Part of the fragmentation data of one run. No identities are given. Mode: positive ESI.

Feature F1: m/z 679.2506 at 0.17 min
365.1362, int 1.000
337.1057, int 0.647
366.1401, int 0.262
338.1078, int 0.122
367.1454, int 0.053
339.1104, int 0.046
365.0685, int 0.045
622.0292, int 0.038

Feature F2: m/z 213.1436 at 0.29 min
129.0470, int 1.000
145.0416, int 0.323
113.0158, int 0.218
111.0366, int 0.170
130.0483, int 0.154
213.1429, int 0.148
131.0266, int 0.147
195.1293, int 0.137
179.1034, int 0.088
69.0446, int 0.074
127.0323, int 0.067
95.0020, int 0.056
195.0957, int 0.048
197.1057, int 0.045
77.0052, int 0.039

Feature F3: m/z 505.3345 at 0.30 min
505.3338, int 1.000
503.3218, int 0.216
344.8922, int 0.049
326.8849, int 0.031
502.3821, int 0.029
404.8583, int 0.021
502.3292, int 0.020
327.8786, int 0.019
422.8679, int 0.019
420.8202, int 0.018
502.2607, int 0.018
333.0673, int 0.017

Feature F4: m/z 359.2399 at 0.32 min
359.2411, int 1.000
357.2612, int 0.620
163.0748, int 0.161
90.9774, int 0.153
105.0329, int 0.103
357.2135, int 0.084
158.9672, int 0.068
313.1991, int 0.037

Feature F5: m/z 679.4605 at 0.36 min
365.1358, int 1.000
337.1046, int 0.521
679.4599, int 0.518
366.1394, int 0.223
677.4437, int 0.218
338.1068, int 0.105
367.1333, int 0.034

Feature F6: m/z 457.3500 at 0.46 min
457.3516, int 1.000
455.3708, int 0.164
455.3363, int 0.099

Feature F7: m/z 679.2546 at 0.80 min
365.1368, int 1.000
337.1050, int 0.450
366.1426, int 0.256
338.1046, int 0.106
367.1422, int 0.047
622.0308, int 0.040

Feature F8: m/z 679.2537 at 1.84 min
365.1368, int 1.000
337.1063, int 0.582
366.1398, int 0.276
338.1091, int 0.128
365.0746, int 0.039
367.1435, int 0.032
622.0266, int 0.032

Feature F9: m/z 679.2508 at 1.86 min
365.1358, int 1.000
337.1051, int 0.780
366.1414, int 0.196
338.1046, int 0.068
365.0822, int 0.057
367.1459, int 0.052

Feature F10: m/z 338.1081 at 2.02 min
338.1062, int 1.000
331.2187, int 0.488
313.2006, int 0.275
215.0217, int 0.208
169.0247, int 0.203

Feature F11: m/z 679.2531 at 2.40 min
365.1366, int 1.000
337.1052, int 0.544
366.1432, int 0.224
338.1089, int 0.084
367.1393, int 0.031

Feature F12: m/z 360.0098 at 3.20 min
163.0753, int 1.000
105.0329, int 0.655
164.0793, int 0.111
149.0226, int 0.065
215.0195, int 0.045

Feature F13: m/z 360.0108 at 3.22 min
163.0758, int 1.000
105.0333, int 0.757
164.0804, int 0.141
106.0375, int 0.054

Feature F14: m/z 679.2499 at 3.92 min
365.1358, int 1.000
337.1051, int 0.524
366.1393, int 0.247
338.1080, int 0.102
367.1435, int 0.032

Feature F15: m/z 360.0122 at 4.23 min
163.0741, int 1.000
105.0328, int 0.837
164.0772, int 0.102
149.0620, int 0.054
294.0493, int 0.052

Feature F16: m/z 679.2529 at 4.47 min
365.1366, int 1.000
337.1052, int 0.501
366.1399, int 0.162
338.1093, int 0.146
243.0967, int 0.033

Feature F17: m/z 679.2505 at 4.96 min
365.1361, int 1.000
337.1049, int 0.481
366.1403, int 0.221
338.1066, int 0.116
367.1410, int 0.072

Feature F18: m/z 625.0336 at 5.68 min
622.0291, int 1.000
623.0317, int 0.185
540.0059, int 0.101
477.9889, int 0.037
558.0179, int 0.035

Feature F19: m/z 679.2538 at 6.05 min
365.1354, int 1.000
337.1054, int 0.490
366.1376, int 0.185
338.1110, int 0.103
365.0750, int 0.041

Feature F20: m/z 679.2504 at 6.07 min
365.1366, int 1.000
337.1049, int 0.527
366.1372, int 0.224
338.1060, int 0.143
677.4288, int 0.032

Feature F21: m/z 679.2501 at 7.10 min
365.1364, int 1.000
337.1052, int 0.499
366.1412, int 0.205
338.1115, int 0.068
367.1414, int 0.049
337.0613, int 0.047

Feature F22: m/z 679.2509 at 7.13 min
365.1361, int 1.000
337.1047, int 0.541
366.1385, int 0.204
338.1076, int 0.119
367.1464, int 0.044
365.0746, int 0.031

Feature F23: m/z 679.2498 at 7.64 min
365.1365, int 1.000
337.1046, int 0.396
366.1422, int 0.198
338.1096, int 0.130
367.1407, int 0.034

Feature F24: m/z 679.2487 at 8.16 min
365.1375, int 1.000
337.1053, int 0.520
366.1406, int 0.162
338.1079, int 0.091

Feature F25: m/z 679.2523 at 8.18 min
365.1373, int 1.000
337.1048, int 0.624
366.1400, int 0.260
338.1108, int 0.102

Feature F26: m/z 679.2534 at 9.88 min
365.1360, int 1.000
337.1057, int 0.616
366.1404, int 0.232
338.1090, int 0.113

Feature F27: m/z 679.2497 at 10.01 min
365.1373, int 1.000
337.1046, int 0.423
366.1404, int 0.224
338.1070, int 0.093
190.8999, int 0.034

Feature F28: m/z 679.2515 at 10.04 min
365.1358, int 1.000
337.1037, int 0.497
366.1393, int 0.217
338.1093, int 0.100

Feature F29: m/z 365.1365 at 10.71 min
365.1362, int 1.000
243.0988, int 0.049

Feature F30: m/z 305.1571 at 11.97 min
305.1570, int 1.000
233.9050, int 0.043

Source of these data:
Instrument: maXis
Study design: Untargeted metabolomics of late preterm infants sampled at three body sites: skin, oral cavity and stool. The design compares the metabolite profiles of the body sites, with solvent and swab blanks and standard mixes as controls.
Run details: run type: blank; method: C18 RP-UPLC maXis Impact positive mode
Tags: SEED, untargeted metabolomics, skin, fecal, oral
